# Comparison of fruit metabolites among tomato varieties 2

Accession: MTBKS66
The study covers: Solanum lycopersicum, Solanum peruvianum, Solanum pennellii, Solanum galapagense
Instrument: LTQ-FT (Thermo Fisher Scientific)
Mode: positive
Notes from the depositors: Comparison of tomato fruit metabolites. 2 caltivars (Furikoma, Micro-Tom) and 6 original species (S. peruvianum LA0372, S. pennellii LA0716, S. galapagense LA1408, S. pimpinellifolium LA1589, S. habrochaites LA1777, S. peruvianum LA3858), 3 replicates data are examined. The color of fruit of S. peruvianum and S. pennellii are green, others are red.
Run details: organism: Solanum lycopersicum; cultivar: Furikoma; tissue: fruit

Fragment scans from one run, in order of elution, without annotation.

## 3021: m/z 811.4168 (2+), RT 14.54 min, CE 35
moz = [308.258, 666.206, 666.984, 680.276, 680.982, 722.795, 723.516, 727.883, 728.583, 736.778, 737.478, 788.509, 794.011, 995.440, 1065.525, 1066.533, 1164.491, 1165.507, 1166.563, 1221.467, 1222.484, 1223.490];
ab = [4, 17, 5, 55, 19, 13, 6, 5, 4, 100, 30, 29, 12, 4, 5, 8, 9, 21, 6, 4, 9, 4];

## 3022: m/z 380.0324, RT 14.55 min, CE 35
moz = [311.928];
ab = [100];

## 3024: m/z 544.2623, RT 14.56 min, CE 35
moz = [169.148, 197.166, 286.254, 338.149, 409.187, 437.092, 455.120, 508.051, 526.124];
ab = [6, 10, 100, 2, 7, 77, 14, 10, 82];

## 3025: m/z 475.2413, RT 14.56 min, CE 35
moz = [148.082, 201.225, 229.041, 247.152, 283.209, 299.707, 313.113, 328.125, 358.226, 376.132, 457.189];
ab = [10, 4, 33, 100, 2, 2, 2, 51, 1, 2, 8];

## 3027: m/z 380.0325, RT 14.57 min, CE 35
moz = [311.971];
ab = [100];

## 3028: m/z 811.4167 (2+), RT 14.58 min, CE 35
moz = [666.204, 666.927, 680.234, 681.018, 722.828, 723.478, 728.140, 736.810, 737.637, 788.416, 793.621, 794.423, 802.130, 995.567, 1065.629, 1066.538, 1164.468, 1165.473, 1166.497, 1221.399, 1222.476, 1223.550];
ab = [11, 5, 43, 14, 14, 4, 6, 100, 24, 21, 8, 3, 3, 3, 4, 6, 8, 20, 5, 3, 9, 3];

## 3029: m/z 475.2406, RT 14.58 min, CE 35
moz = [148.070, 201.176, 229.148, 247.141, 283.132, 299.886, 328.078, 358.124, 376.223, 457.210];
ab = [8, 4, 29, 100, 2, 1, 49, 1, 1, 8];

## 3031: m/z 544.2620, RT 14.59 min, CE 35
moz = [169.148, 197.139, 286.211, 409.074, 437.039, 455.102, 508.172, 526.144];
ab = [7, 9, 100, 8, 78, 14, 7, 75];

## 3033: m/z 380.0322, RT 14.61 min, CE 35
moz = [311.930];
ab = [100];

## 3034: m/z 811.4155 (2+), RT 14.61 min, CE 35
moz = [666.261, 667.029, 680.254, 680.990, 722.997, 728.010, 736.774, 737.489, 788.303, 789.033, 793.555, 794.421, 802.176, 994.490, 1065.539, 1066.460, 1164.483, 1165.524, 1166.565, 1221.517, 1222.508, 1223.534];
ab = [12, 5, 54, 18, 19, 7, 100, 35, 17, 8, 11, 3, 6, 4, 3, 6, 8, 19, 5, 3, 6, 4];

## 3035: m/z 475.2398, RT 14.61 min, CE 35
moz = [148.089, 229.067, 247.206, 283.119, 328.107, 376.162, 457.205];
ab = [9, 35, 100, 2, 52, 2, 6];

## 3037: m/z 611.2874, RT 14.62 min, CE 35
moz = [195.062, 196.128, 236.157, 237.190, 365.165, 366.235, 367.290, 368.288, 369.390, 370.317, 397.218, 398.207, 399.249, 436.303, 437.304, 438.137, 448.244, 449.193, 450.193, 579.235, 593.248, 594.254];
ab = [14, 8, 6, 5, 8, 11, 11, 5, 6, 8, 33, 68, 88, 7, 12, 11, 16, 67, 100, 52, 9, 7];

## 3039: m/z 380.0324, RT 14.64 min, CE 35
moz = [311.924];
ab = [100];

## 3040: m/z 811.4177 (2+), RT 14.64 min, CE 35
moz = [666.201, 666.822, 680.229, 681.005, 722.854, 727.855, 736.758, 737.478, 788.299, 789.032, 793.186, 794.056, 802.084, 995.503, 1065.403, 1066.524, 1164.453, 1165.530, 1166.538, 1221.709, 1222.526, 1223.453];
ab = [11, 4, 50, 14, 14, 4, 100, 35, 17, 10, 4, 9, 4, 4, 5, 9, 8, 21, 7, 3, 8, 4];

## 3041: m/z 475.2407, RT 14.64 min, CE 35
moz = [148.112, 201.156, 229.085, 247.098, 283.080, 299.749, 328.083, 358.183, 376.098, 457.229];
ab = [11, 3, 34, 100, 2, 1, 50, 1, 2, 6];

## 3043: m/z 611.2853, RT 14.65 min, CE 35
moz = [174.203, 195.121, 195.993, 236.209, 237.127, 365.290, 366.318, 367.267, 368.288, 369.243, 370.187, 397.222, 398.243, 399.235, 436.215, 437.226, 438.290, 448.239, 449.255, 450.244, 579.274, 593.193];
ab = [4, 16, 7, 6, 4, 6, 7, 9, 7, 9, 7, 31, 58, 81, 4, 11, 10, 12, 58, 100, 40, 6];

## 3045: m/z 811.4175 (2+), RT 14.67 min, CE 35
moz = [666.152, 666.857, 679.935, 680.565, 722.853, 723.540, 727.796, 728.549, 736.763, 737.472, 788.503, 793.718, 802.163, 995.479, 1065.406, 1066.527, 1164.569, 1165.554, 1166.572, 1221.439, 1222.511, 1223.674];
ab = [11, 6, 18, 44, 14, 6, 4, 4, 100, 28, 21, 10, 6, 4, 4, 6, 8, 20, 7, 3, 7, 3];

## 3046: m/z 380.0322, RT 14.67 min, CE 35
moz = [311.924];
ab = [100];

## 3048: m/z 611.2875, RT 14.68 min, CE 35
moz = [195.014, 196.107, 197.057, 236.098, 237.192, 365.166, 366.248, 367.328, 370.336, 381.316, 397.209, 398.266, 399.254, 436.128, 437.185, 438.169, 448.200, 449.192, 450.216, 579.215, 593.274, 594.236];
ab = [13, 11, 4, 5, 6, 6, 7, 11, 12, 2, 33, 59, 85, 3, 9, 10, 18, 61, 100, 48, 4, 4];

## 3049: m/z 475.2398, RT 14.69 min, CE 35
moz = [148.044, 195.127, 201.157, 229.123, 245.218, 247.175, 282.894, 300.021, 328.084, 376.096, 411.881, 439.373, 457.167, 458.294, 463.741, 467.063];
ab = [8, 1, 3, 30, 1, 100, 3, 3, 61, 1, 1, 2, 11, 2, 2, 1];

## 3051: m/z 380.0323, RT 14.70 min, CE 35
moz = [311.925];
ab = [100];

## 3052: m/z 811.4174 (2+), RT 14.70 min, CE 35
moz = [308.359, 666.148, 680.228, 680.955, 722.875, 727.717, 736.930, 737.914, 788.264, 788.902, 793.576, 794.451, 802.091, 994.486, 1065.500, 1066.532, 1164.541, 1165.547, 1166.530, 1221.514, 1222.566, 1223.529];
ab = [2, 11, 44, 14, 11, 4, 100, 4, 14, 9, 10, 3, 5, 4, 4, 7, 7, 17, 6, 3, 7, 4];

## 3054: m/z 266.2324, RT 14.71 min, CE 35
moz = [127.086, 135.131, 138.092, 166.056, 167.029, 174.223, 174.966, 177.223, 195.112, 201.995, 203.049, 220.157, 222.247, 223.182, 229.899, 231.122, 237.976, 239.157, 248.133, 249.099, 249.926, 258.315];
ab = [3, 2, 2, 15, 5, 11, 4, 10, 6, 68, 5, 5, 33, 12, 3, 3, 100, 5, 16, 11, 4, 34];

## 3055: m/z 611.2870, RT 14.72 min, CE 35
moz = [195.121, 196.160, 236.221, 237.247, 365.319, 366.296, 367.216, 368.159, 369.269, 370.269, 397.192, 398.323, 399.363, 436.175, 437.173, 438.260, 448.180, 449.226, 450.247, 578.490, 579.310, 593.199];
ab = [15, 6, 7, 6, 4, 7, 13, 8, 9, 8, 34, 71, 88, 7, 11, 16, 18, 70, 100, 7, 47, 9];

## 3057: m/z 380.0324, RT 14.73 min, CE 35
moz = [311.956];
ab = [100];

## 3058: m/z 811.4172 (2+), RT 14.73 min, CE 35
moz = [308.206, 665.879, 666.533, 679.786, 680.464, 681.384, 723.064, 728.152, 736.967, 787.891, 788.611, 793.873, 801.820, 802.558, 995.524, 1065.388, 1066.519, 1164.588, 1165.515, 1166.534, 1222.528, 1223.593];
ab = [2, 4, 8, 9, 41, 4, 12, 5, 100, 2, 17, 9, 3, 2, 3, 3, 6, 6, 14, 4, 6, 3];

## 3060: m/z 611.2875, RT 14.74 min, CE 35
moz = [174.215, 195.109, 196.115, 197.187, 237.271, 365.224, 366.263, 367.211, 369.221, 370.207, 397.339, 398.358, 399.267, 436.222, 437.236, 438.286, 448.234, 449.342, 450.264, 578.643, 579.389, 593.418];
ab = [3, 13, 9, 5, 5, 6, 12, 10, 8, 8, 35, 78, 93, 6, 10, 13, 23, 67, 100, 5, 44, 5];

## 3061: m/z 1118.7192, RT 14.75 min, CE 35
moz = [485.310, 602.060];
ab = [87, 100];

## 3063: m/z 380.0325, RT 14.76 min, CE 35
moz = [311.948];
ab = [100];

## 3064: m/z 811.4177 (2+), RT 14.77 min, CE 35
moz = [308.231, 666.506, 680.231, 680.928, 722.925, 727.616, 728.491, 736.460, 737.065, 738.030, 788.351, 788.978, 793.679, 802.231, 995.361, 1065.400, 1066.480, 1164.472, 1165.476, 1166.501, 1221.631, 1222.536];
ab = [3, 15, 58, 19, 14, 3, 4, 18, 100, 7, 17, 11, 8, 4, 3, 4, 8, 8, 22, 6, 4, 6];

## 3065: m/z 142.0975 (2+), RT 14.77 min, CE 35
moz = [60.069, 68.075, 70.044, 84.020, 96.034, 98.050, 100.086, 100.947, 108.214, 112.087, 114.075, 115.274, 121.575, 122.358, 124.113, 125.096, 128.487, 130.457, 133.151, 139.607, 225.210];
ab = [6, 1, 1, 1, 8, 100, 18, 4, 2, 4, 15, 1, 91, 2, 60, 14, 2, 37, 7, 2, 1];

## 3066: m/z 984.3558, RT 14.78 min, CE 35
moz = [286.175, 303.231, 304.137, 321.058, 322.217, 338.160, 338.890, 430.284, 448.230, 466.348, 498.195, 500.801, 624.258, 627.939, 660.182, 768.286, 786.085, 804.169, 822.160, 930.540, 948.216, 966.140];
ab = [9, 9, 30, 14, 100, 3, 39, 4, 6, 5, 4, 12, 7, 5, 11, 3, 11, 14, 32, 7, 8, 57];

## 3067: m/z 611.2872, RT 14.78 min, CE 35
moz = [195.101, 196.159, 236.136, 237.191, 365.266, 366.270, 367.291, 368.268, 369.232, 370.277, 397.218, 398.256, 399.296, 436.174, 437.180, 438.192, 448.343, 449.237, 450.202, 579.296, 593.307, 594.262];
ab = [13, 6, 6, 5, 5, 9, 9, 5, 8, 8, 30, 62, 79, 6, 7, 12, 15, 49, 100, 41, 6, 4];

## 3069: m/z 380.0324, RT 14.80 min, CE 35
moz = [311.965];
ab = [100];

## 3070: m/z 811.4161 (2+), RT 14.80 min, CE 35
moz = [666.227, 666.889, 680.244, 681.030, 722.933, 728.230, 736.903, 737.891, 788.303, 788.962, 793.696, 802.505, 995.535, 1065.411, 1066.429, 1067.511, 1164.514, 1165.492, 1166.550, 1221.470, 1222.459, 1223.526];
ab = [12, 3, 43, 13, 13, 3, 100, 6, 15, 6, 5, 3, 3, 3, 4, 2, 6, 16, 5, 3, 7, 3];

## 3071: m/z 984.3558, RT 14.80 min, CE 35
moz = [286.238, 304.211, 321.258, 322.157, 339.080, 466.349, 484.047, 500.903, 606.255, 624.250, 642.028, 660.318, 804.130, 818.913, 822.167, 869.413, 930.369, 948.172, 956.593, 957.269, 962.470, 966.150];
ab = [25, 40, 20, 100, 55, 6, 6, 10, 5, 6, 5, 20, 27, 9, 45, 5, 14, 21, 8, 7, 7, 65];

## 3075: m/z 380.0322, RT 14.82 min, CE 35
moz = [311.983];
ab = [100];

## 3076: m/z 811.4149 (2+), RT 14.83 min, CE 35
moz = [308.279, 665.752, 666.514, 680.255, 681.080, 722.361, 723.006, 736.807, 737.557, 788.444, 793.611, 802.125, 994.452, 995.324, 1065.534, 1066.556, 1164.627, 1165.579, 1166.568, 1221.390, 1222.516, 1223.398];
ab = [2, 3, 15, 46, 11, 2, 13, 100, 22, 20, 11, 5, 2, 2, 4, 7, 9, 14, 5, 3, 8, 3];

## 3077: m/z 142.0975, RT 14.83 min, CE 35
moz = [60.063, 96.044, 98.021, 100.089, 107.146, 114.145, 115.080, 124.138, 125.101];
ab = [8, 8, 74, 6, 1, 14, 3, 100, 9];

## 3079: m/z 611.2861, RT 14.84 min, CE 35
moz = [195.097, 196.140, 197.180, 236.148, 237.209, 365.362, 366.336, 367.261, 368.163, 369.210, 370.269, 397.216, 398.257, 399.180, 437.144, 438.240, 448.211, 449.217, 450.238, 579.233, 593.278, 594.346];
ab = [11, 9, 5, 7, 5, 6, 8, 9, 5, 9, 6, 41, 76, 93, 10, 16, 20, 70, 100, 54, 6, 5];

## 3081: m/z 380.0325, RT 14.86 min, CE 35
moz = [311.933];
ab = [100];

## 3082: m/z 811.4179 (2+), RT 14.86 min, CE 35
moz = [308.269, 666.359, 679.917, 680.526, 681.384, 722.852, 723.644, 728.118, 736.779, 737.486, 788.452, 793.587, 801.996, 994.409, 995.412, 1065.481, 1066.454, 1164.415, 1165.509, 1166.535, 1221.491, 1222.489];
ab = [3, 13, 13, 39, 4, 13, 3, 6, 100, 29, 22, 10, 5, 2, 3, 4, 7, 7, 22, 4, 2, 8];

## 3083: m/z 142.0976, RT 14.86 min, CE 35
moz = [98.048, 99.109, 101.069, 106.996, 114.128, 124.050, 125.055];
ab = [34, 1, 2, 1, 10, 100, 4];

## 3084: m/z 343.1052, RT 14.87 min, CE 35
moz = [145.012, 163.197, 168.152, 185.161, 211.124, 257.308, 261.823, 274.073, 274.993, 280.162, 297.088, 297.974, 301.275, 302.074, 305.134, 307.700, 312.147, 315.189, 315.978, 325.074, 334.118, 334.895];
ab = [6, 6, 5, 13, 18, 13, 11, 28, 56, 11, 25, 5, 5, 6, 7, 9, 6, 16, 9, 100, 36, 7];

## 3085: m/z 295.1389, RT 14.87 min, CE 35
moz = [107.043, 123.059, 129.141, 173.110, 182.154, 185.113, 230.997, 237.093, 242.776, 249.083, 250.161, 251.143, 259.036, 262.728, 263.328, 264.788, 266.921, 271.769, 277.152, 279.115, 279.953, 285.766];
ab = [2, 2, 7, 6, 4, 3, 3, 3, 3, 100, 25, 15, 2, 4, 4, 9, 2, 8, 44, 11, 2, 67];

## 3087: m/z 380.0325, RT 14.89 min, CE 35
moz = [311.932];
ab = [100];

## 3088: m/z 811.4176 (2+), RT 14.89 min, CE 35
moz = [666.491, 680.246, 681.004, 722.851, 723.630, 727.788, 728.672, 736.935, 737.837, 788.395, 789.246, 793.388, 794.029, 802.047, 995.462, 1065.460, 1066.471, 1164.531, 1165.531, 1166.548, 1222.552, 1223.561];
ab = [12, 42, 16, 11, 3, 4, 4, 100, 6, 15, 5, 4, 8, 4, 3, 3, 6, 7, 17, 5, 7, 3];

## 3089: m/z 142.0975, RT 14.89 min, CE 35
moz = [98.015, 100.031, 100.972, 114.136, 124.059, 125.139];
ab = [36, 4, 1, 8, 100, 6];

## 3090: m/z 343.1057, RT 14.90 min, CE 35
moz = [181.062, 201.115, 211.148, 223.284, 230.290, 237.971, 240.043, 262.096, 268.115, 274.201, 275.113, 279.064, 283.166, 297.095, 302.095, 307.189, 324.293, 325.093, 326.143, 330.857, 334.114, 334.860];
ab = [25, 9, 21, 9, 8, 29, 21, 17, 16, 41, 100, 21, 19, 28, 17, 13, 17, 70, 21, 17, 32, 12];

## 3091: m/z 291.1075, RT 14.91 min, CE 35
moz = [111.074, 129.121, 217.129, 228.183, 229.259, 245.016, 254.126, 272.228, 273.168];
ab = [1, 100, 2, 2, 1, 2, 1, 7, 6];

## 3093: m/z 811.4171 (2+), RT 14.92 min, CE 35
moz = [665.921, 666.573, 680.220, 680.973, 722.948, 727.678, 728.518, 736.776, 737.470, 788.513, 793.598, 802.053, 994.420, 995.398, 1065.436, 1066.447, 1164.461, 1165.528, 1166.538, 1221.613, 1222.537, 1223.660];
ab = [5, 12, 57, 16, 20, 3, 5, 100, 34, 25, 14, 5, 3, 4, 4, 7, 10, 21, 4, 4, 9, 3];

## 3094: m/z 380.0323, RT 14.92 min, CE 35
moz = [311.964];
ab = [100];

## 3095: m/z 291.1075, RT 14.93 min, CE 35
moz = [129.070, 210.182, 228.272, 254.249, 272.243, 273.179];
ab = [100, 1, 1, 2, 6, 4];

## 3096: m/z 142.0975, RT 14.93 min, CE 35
moz = [96.102, 97.002, 97.964, 100.126, 101.075, 107.086, 114.152, 124.118, 125.162];
ab = [8, 1, 51, 7, 3, 2, 12, 100, 8];

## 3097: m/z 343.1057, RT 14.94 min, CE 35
moz = [161.117, 181.068, 211.238, 222.030, 227.024, 240.182, 252.207, 253.026, 255.231, 268.043, 269.013, 273.952, 275.174, 301.374, 302.139, 306.888, 315.208, 316.006, 325.173, 325.895, 330.951, 333.947];
ab = [11, 8, 100, 10, 7, 7, 9, 19, 7, 24, 17, 8, 35, 20, 28, 8, 13, 12, 78, 7, 6, 18];

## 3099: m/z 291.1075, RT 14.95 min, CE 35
moz = [111.055, 129.038, 273.247];
ab = [2, 100, 1];

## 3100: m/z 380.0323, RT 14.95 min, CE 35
moz = [311.948];
ab = [100];

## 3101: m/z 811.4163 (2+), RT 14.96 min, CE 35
moz = [308.213, 666.346, 680.250, 680.984, 722.846, 723.491, 727.768, 736.765, 737.487, 788.515, 793.706, 802.166, 995.484, 1065.310, 1066.405, 1164.648, 1165.551, 1166.572, 1221.721, 1222.513, 1223.466, 1359.591];
ab = [3, 12, 59, 19, 16, 4, 3, 100, 40, 25, 10, 5, 5, 5, 8, 12, 18, 5, 4, 7, 3, 3];

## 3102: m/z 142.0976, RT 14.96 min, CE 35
moz = [70.049, 71.986, 96.122, 98.036, 99.066, 100.056, 105.847, 124.093, 125.067];
ab = [2, 1, 6, 63, 3, 9, 1, 100, 10];

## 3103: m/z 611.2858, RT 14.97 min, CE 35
moz = [195.037, 196.070, 197.161, 236.207, 237.238, 365.243, 366.273, 367.343, 368.250, 369.220, 370.217, 397.224, 398.236, 399.192, 436.183, 437.135, 438.250, 448.207, 449.192, 450.221, 579.254, 593.223];
ab = [11, 10, 5, 6, 5, 7, 9, 12, 4, 7, 8, 30, 62, 78, 4, 8, 12, 20, 54, 100, 42, 7];
